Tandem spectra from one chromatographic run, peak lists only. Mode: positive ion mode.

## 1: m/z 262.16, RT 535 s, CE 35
157.23 33
199.01 34
216.10 31
217.22 35
220.16 45
220.97 68
233.26 32
234.21 31
244.48 469
245.21 999
247.17 75
262.27 61

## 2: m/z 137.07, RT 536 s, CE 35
81.11 50
88.98 362
90.00 999
91.06 85
94.99 52
108.12 34
109.03 34
117.95 44
118.99 169
120.02 84

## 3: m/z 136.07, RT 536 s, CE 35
89.01 999
90.08 345
107.97 43
117.93 134
118.99 152

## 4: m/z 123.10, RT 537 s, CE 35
76.03 999
81.03 36
95.09 78

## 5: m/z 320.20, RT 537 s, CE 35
107.13 343
131.20 42
134.98 76
136.07 87
137.04 201
152.16 59
167.04 62
168.06 65
194.24 40
223.26 59
226.17 52
235.46 56
236.27 52
250.32 99
256.99 48
259.99 62
262.33 69
263.34 51
264.33 126
267.26 77
274.05 360
275.07 481
276.16 92
277.42 86
278.53 91
279.18 190
283.98 52
290.44 42
291.46 65
296.87 57
302.21 642
303.13 999
304.26 59
305.26 187
306.37 40
320.54 73

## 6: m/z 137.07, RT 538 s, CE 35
81.11 46
88.98 331
90.04 999
91.10 75
95.12 55
108.07 32
109.09 40
118.00 56
118.97 149
120.06 95

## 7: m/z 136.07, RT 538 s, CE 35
89.00 999
90.02 321
108.06 30
117.92 98
119.03 133

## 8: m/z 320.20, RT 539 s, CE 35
107.09 636
135.10 191
136.13 113
137.10 129
149.22 114
168.10 70
186.32 57
198.00 59
199.26 68
223.25 80
234.18 66
235.50 82
239.13 56
241.64 64
262.39 103
263.37 77
264.33 78
267.00 191
273.95 334
275.13 938
276.03 116
277.14 212
278.17 140
279.14 180
284.04 85
285.20 83
290.54 95
291.52 85
292.36 126
293.38 71
296.87 107
302.03 759
303.05 999
304.31 131
305.49 113
311.60 58

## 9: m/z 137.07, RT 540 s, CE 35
81.10 44
89.04 359
89.99 999
91.06 74
95.08 46
109.10 38
117.91 52
118.98 142
120.02 86

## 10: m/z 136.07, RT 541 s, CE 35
88.99 999
90.10 309
107.94 39
117.92 111
119.04 128

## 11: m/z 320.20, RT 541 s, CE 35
107.07 623
123.97 59
135.30 69
136.20 246
137.20 176
138.15 72
149.93 77
152.47 62
166.84 64
167.93 116
220.28 96
221.35 93
235.40 99
244.40 83
245.18 72
250.33 54
257.08 109
264.19 53
266.93 136
274.11 228
275.03 665
276.33 74
277.23 71
278.29 162
279.22 115
284.09 188
290.16 60
291.13 107
292.29 77
296.80 63
300.14 54
302.15 847
303.11 999
305.36 195
311.04 77
320.33 258

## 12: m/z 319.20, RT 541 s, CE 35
107.04 431
135.09 67
137.10 92
151.24 54
184.32 53
191.04 55
203.51 51
207.34 65
227.67 53
232.37 72
234.09 59
235.13 53
251.23 49
255.98 90
258.32 65
259.29 67
261.82 57
266.32 84
269.31 76
270.32 55
273.04 186
274.05 489
275.01 57
276.34 103
277.59 188
283.20 231
289.35 61
291.19 171
299.12 184
301.12 999
302.10 444
304.36 121
307.40 82
309.86 132
316.65 50
319.59 84

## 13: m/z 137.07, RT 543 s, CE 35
81.01 70
89.04 362
90.04 999
90.95 77
95.00 58
109.03 43
117.86 41
118.97 163
120.11 119

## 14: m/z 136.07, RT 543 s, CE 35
88.99 999
89.98 312
108.01 34
117.92 122
119.01 129

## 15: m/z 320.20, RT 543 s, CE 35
107.09 743
136.13 146
137.10 128
138.12 112
159.14 69
166.88 70
168.17 86
187.16 54
214.26 60
221.21 95
235.21 81
236.18 69
251.20 91
257.17 109
259.28 58
264.51 61
265.56 58
266.96 249
273.94 320
275.02 999
276.03 103
277.27 143
278.15 135
279.20 155
284.14 134
285.27 66
290.47 139
291.36 95
292.21 141
296.93 74
302.16 868
303.03 987
304.27 117
305.36 182
310.82 64
320.36 108

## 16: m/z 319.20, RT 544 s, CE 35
107.06 518
135.11 57
136.12 59
159.16 41
163.20 35
181.37 48
189.22 37
191.16 38
207.37 39
221.21 101
222.43 42
227.28 54
242.17 40
243.45 81
256.22 36
257.25 45
258.43 38
261.09 38
263.32 70
269.32 39
272.99 335
274.08 617
275.38 48
277.32 111
278.16 101
279.17 58
283.08 123
290.21 81
291.14 197
300.52 79
301.14 999
302.00 452
304.15 49
305.24 129
310.03 68
319.22 35

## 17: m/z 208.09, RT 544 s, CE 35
72.06 32
74.05 407
102.02 219
117.62 34
120.10 288
146.09 957
161.17 85
162.04 527
163.17 75
165.09 70
166.01 38
167.00 506
172.02 49
179.06 58
180.22 41
184.99 233
189.43 40
190.19 281
191.09 999

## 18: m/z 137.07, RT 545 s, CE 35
80.95 61
89.00 415
90.03 999
91.05 65
95.06 58
108.02 33
109.02 48
118.00 72
119.01 168
119.99 122

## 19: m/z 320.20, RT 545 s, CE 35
107.07 731
135.10 78
136.15 107
137.11 116
150.00 51
167.17 103
168.23 67
193.18 88
222.40 118
236.28 60
248.43 54
249.29 64
251.45 68
257.41 108
262.86 74
263.63 57
266.46 173
267.23 78
274.12 411
275.06 999
276.62 124
278.26 187
279.19 262
284.19 99
288.86 54
291.32 226
292.28 158
296.94 114
299.93 79
301.44 141
302.24 704
303.05 912
304.21 56
305.39 163
310.90 90
320.19 217

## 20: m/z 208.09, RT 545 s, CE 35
73.97 414
102.06 244
118.11 34
119.96 328
145.03 46
146.04 999
161.95 564
163.02 77
165.07 66
167.01 441
178.94 42
180.04 51
185.00 177
187.28 32
189.98 245
191.12 970
196.11 31

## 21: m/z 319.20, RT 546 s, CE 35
107.05 599
135.40 57
136.14 61
136.99 51
151.01 46
153.04 39
167.00 57
191.00 44
197.12 59
205.11 36
207.06 53
213.25 38
222.69 48
229.29 62
242.07 51
243.58 41
248.25 53
257.18 76
261.21 70
269.32 116
272.25 54
273.07 189
274.14 663
276.19 61
277.33 79
278.26 63
283.08 68
290.13 37
291.07 53
292.08 52
297.36 45
299.15 94
301.14 999
302.29 197
303.24 41
305.21 91

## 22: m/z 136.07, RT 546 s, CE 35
89.03 999
90.06 277
107.94 37
117.88 118
119.00 133

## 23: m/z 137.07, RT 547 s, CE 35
81.02 61
89.04 388
89.99 999
91.04 68
95.02 73
108.08 35
109.05 35
117.92 43
118.96 138
120.09 102

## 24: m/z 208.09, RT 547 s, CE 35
72.05 36
74.00 386
101.97 255
117.99 56
120.08 328
145.11 34
146.08 941
160.98 62
162.05 538
163.23 69
165.15 46
166.20 36
167.01 285
180.10 35
184.99 144
190.15 202
191.13 999

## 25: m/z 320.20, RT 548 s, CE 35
107.12 747
135.11 48
136.26 59
137.22 89
166.36 51
167.09 45
168.00 39
192.62 57
213.86 41
223.26 42
232.24 53
235.17 65
244.19 46
247.48 33
253.20 36
257.12 96
258.91 61
263.22 44
264.30 93
265.51 37
266.91 59
270.41 43
273.98 232
275.12 999
276.24 97
277.27 51
278.16 60
279.10 140
290.20 34
291.08 102
292.37 71
302.03 439
303.02 600
303.94 43
305.36 136
320.19 100

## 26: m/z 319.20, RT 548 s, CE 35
107.06 585
151.00 79
177.08 41
185.41 40
192.33 40
203.46 46
212.58 40
220.11 55
222.19 42
227.15 78
234.41 66
235.34 42
245.05 52
248.30 56
249.21 47
256.12 149
259.26 48
261.21 75
263.18 89
265.79 50
267.40 51
269.28 77
271.94 50
273.20 335
274.12 482
275.35 54
277.31 69
278.27 114
283.16 177
289.31 62
290.24 105
295.62 72
299.11 103
301.12 999
302.10 265
303.79 69

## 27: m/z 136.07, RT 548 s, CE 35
89.03 999
90.02 308
108.06 35
117.93 93
118.98 126

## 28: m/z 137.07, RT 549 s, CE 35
80.99 54
89.00 321
90.01 999
91.00 63
95.06 54
108.02 36
108.97 44
117.92 40
118.97 150
119.97 78

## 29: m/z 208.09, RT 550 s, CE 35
73.95 437
102.04 257
118.04 41
120.05 349
146.06 916
161.24 67
162.11 479
163.21 58
167.09 260
184.88 98
190.10 139
191.10 999

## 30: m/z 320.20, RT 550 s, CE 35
107.11 932
135.14 75
136.09 58
137.14 87
138.22 50
148.88 43
150.20 53
169.14 65
181.18 62
214.12 47
229.93 48
236.07 101
245.14 70
257.23 50
258.06 61
259.04 53
263.61 54
264.40 70
267.02 100
273.41 174
274.22 409
275.11 999
276.17 58
277.42 105
278.38 61
279.14 105
283.76 62
291.31 96
292.16 100
296.97 93
302.03 569
303.04 665
304.54 69
305.52 126
308.22 103
319.96 219

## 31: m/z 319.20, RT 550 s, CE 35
107.06 809
135.00 61
136.23 46
137.14 52
151.11 73
155.08 44
159.09 66
166.88 42
186.33 71
207.26 62
213.42 53
224.40 46
248.41 70
250.75 73
256.08 44
257.24 74
259.20 96
269.39 192
272.47 46
273.07 352
274.05 841
275.21 84
276.42 159
277.33 102
283.15 148
287.92 48
289.23 91
290.18 108
291.21 207
292.06 61
299.04 124
301.11 999
302.03 436
305.32 71
310.14 49
319.09 73

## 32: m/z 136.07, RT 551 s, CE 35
88.94 999
90.07 287
108.04 35
117.95 127
119.09 115

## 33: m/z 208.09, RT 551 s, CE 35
72.11 41
73.96 516
75.08 30
101.94 316
103.04 34
118.06 52
120.07 443
121.08 47
133.14 47
145.11 313
146.18 867
147.18 81
151.14 104
161.08 285
162.09 417
163.16 106
165.15 101
166.39 60
167.03 207
179.04 49
180.02 42
184.91 80
189.05 167
190.07 588
191.06 999
192.15 68
193.14 101

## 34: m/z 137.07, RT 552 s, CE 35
81.03 38
90.01 999
91.10 39
95.05 52
118.94 89
120.05 65

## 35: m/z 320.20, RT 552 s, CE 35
107.05 797
108.01 33
135.24 125
136.01 55
137.09 53
148.15 35
154.11 45
163.62 49
201.29 33
235.22 55
238.65 36
250.40 65
257.23 140
259.13 44
262.45 37
264.43 51
266.76 110
270.23 36
272.55 42
274.08 314
275.17 999
275.96 57
277.25 102
278.26 112
279.19 60
284.24 56
290.46 66
291.49 161
293.14 59
296.45 31
297.12 40
302.06 466
303.14 575
305.38 121
310.60 73
320.36 76

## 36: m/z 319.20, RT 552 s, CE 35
107.07 775
109.05 65
136.04 67
151.18 91
167.38 74
171.22 70
185.09 59
186.22 61
213.13 65
221.16 47
226.13 66
230.15 45
249.34 83
255.23 51
257.25 68
258.23 58
259.26 122
261.39 45
262.60 59
263.32 85
265.78 51
269.42 87
273.25 271
274.09 999
275.04 82
276.37 63
283.15 118
286.81 55
289.26 190
290.17 175
291.31 117
296.05 64
299.04 95
301.09 861
302.09 326
319.23 102

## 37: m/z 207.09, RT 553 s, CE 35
74.05 422
89.09 32
101.97 244
117.99 66
120.12 327
133.21 77
145.07 775
146.15 323
147.05 31
149.09 30
151.12 117
160.26 82
161.13 559
162.16 62
163.18 31
165.22 153
166.13 45
178.11 40
179.11 77
189.13 220
190.08 999

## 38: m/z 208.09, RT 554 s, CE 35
73.94 524
102.06 293
118.10 64
120.16 355
121.10 43
133.00 45
145.12 271
146.10 823
147.21 55
149.13 38
151.11 140
160.37 35
161.17 240
162.08 354
163.18 81
165.14 80
166.01 44
167.04 123
179.13 49
184.98 61
186.33 31
187.68 59
189.22 141
190.12 386
191.12 999
192.19 69
193.10 58

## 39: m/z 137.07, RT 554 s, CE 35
81.09 33
89.98 999
95.05 51
118.94 85
120.03 59

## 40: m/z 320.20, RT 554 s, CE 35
107.00 999
108.22 75
135.09 61
137.16 65
186.09 53
187.21 68
217.97 49
222.40 56
236.21 81
237.38 56
240.31 57
241.39 65
243.30 49
257.08 70
259.03 47
262.40 61
264.43 73
267.10 92
273.27 53
274.59 858
275.22 942
276.18 74
277.19 124
278.26 132
279.20 81
284.05 115
285.35 55
290.29 78
291.26 182
292.19 201
302.01 550
303.04 751
304.20 89
305.36 151
311.02 82
320.44 106

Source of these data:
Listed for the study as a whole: Medicago truncatula, blank sample
Acquired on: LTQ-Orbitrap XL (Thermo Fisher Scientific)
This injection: treatment: 13C-labeled; cultivar: Jemalong A17; tissue: shoot; organism: Medicago truncatula
Project: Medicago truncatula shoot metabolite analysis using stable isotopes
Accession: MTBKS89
